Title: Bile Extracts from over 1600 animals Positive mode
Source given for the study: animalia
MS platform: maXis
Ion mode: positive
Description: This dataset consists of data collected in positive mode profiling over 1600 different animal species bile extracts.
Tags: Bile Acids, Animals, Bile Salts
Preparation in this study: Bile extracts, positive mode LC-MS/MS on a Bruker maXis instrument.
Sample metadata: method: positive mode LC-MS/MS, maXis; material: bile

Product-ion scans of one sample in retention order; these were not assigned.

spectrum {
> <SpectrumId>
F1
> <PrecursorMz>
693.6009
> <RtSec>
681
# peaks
ion 299.1808: 24
ion 321.1458: 6
ion 341.2774: 9
ion 421.2272: 57
ion 422.1908: 7
ion 422.2391: 14
ion 423.2529: 7
ion 691.5871: 10
ion 691.6224: 8
ion 693.6055: 100
}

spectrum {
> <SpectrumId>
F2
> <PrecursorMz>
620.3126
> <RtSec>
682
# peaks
ion 177.0460: 30
ion 199.0728: 49
ion 204.0600: 12
ion 205.0401: 100
ion 207.0385: 27
ion 222.0685: 54
ion 299.1624: 35
ion 421.2357: 21
ion 476.0024: 14
ion 540.0113: 32
}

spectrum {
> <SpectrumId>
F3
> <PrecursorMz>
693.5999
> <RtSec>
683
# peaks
ion 297.1822: 5
ion 299.1791: 20
ion 321.1473: 7
ion 421.2298: 58
ion 422.2189: 12
ion 690.4329: 5
ion 690.4872: 5
ion 691.5282: 5
ion 691.5877: 18
ion 693.6017: 100
}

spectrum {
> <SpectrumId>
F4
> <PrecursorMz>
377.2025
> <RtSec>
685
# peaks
ion 141.0835: 10
ion 146.9796: 33
ion 177.0256: 4
ion 203.0450: 9
ion 221.0502: 47
ion 277.1136: 58
ion 278.1145: 7
ion 321.1387: 38
ion 374.3689: 3
ion 377.2039: 100
}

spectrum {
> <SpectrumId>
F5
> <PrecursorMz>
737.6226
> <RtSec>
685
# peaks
ion 146.9792: 12
ion 184.0722: 51
ion 341.2609: 48
ion 421.1963: 10
ion 421.2294: 25
ion 532.3970: 9
ion 532.4279: 8
ion 670.6115: 8
ion 735.6320: 12
ion 737.6260: 100
}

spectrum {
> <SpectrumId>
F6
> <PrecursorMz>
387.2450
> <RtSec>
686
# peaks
ion 198.0574: 7
ion 230.1761: 5
ion 269.1054: 11
ion 269.1469: 100
ion 270.1460: 13
ion 270.1660: 14
ion 288.1906: 6
ion 385.2646: 8
ion 385.2939: 18
ion 385.3733: 6
}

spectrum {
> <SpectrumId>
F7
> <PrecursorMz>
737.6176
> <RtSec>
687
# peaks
ion 146.9799: 9
ion 184.0747: 31
ion 341.2657: 42
ion 421.2263: 39
ion 422.2339: 7
ion 670.6156: 37
ion 671.4833: 9
ion 671.6124: 20
ion 735.6028: 8
ion 737.6275: 100
}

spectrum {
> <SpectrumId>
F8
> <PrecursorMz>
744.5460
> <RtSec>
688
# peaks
ion 146.9735: 5
ion 184.0709: 100
ion 185.0743: 7
ion 321.1428: 17
ion 349.1735: 6
ion 421.2332: 58
ion 422.2303: 7
ion 450.2155: 8
ion 742.5383: 12
ion 744.5503: 7
}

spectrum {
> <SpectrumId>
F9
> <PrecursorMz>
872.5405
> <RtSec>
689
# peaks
ion 146.9798: 91
ion 450.2205: 15
ion 599.5096: 25
ion 621.4827: 81
ion 622.4856: 37
ion 745.4768: 62
ion 746.4785: 32
ion 804.5527: 100
ion 805.5561: 51
ion 808.5898: 30
}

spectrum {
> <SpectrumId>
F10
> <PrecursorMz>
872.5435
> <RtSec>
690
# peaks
ion 146.9814: 72
ion 599.5037: 22
ion 621.4861: 88
ion 622.4855: 32
ion 745.4769: 62
ion 746.4852: 22
ion 804.5523: 100
ion 805.5535: 42
ion 806.5698: 18
ion 808.5729: 20
}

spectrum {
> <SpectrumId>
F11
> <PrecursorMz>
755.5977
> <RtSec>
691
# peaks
ion 184.0726: 100
ion 185.0787: 6
ion 355.2811: 18
ion 356.2837: 4
ion 357.2660: 4
ion 421.2339: 16
ion 695.4879: 3
ion 695.5739: 21
ion 696.5683: 9
ion 755.5974: 8
}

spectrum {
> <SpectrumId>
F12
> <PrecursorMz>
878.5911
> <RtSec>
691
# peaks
ion 146.9800: 100
ion 233.1912: 34
ion 411.3573: 29
ion 450.2232: 31
ion 466.2115: 53
ion 625.5222: 29
ion 749.5151: 29
ion 751.5259: 28
ion 808.5892: 53
ion 810.6046: 51
}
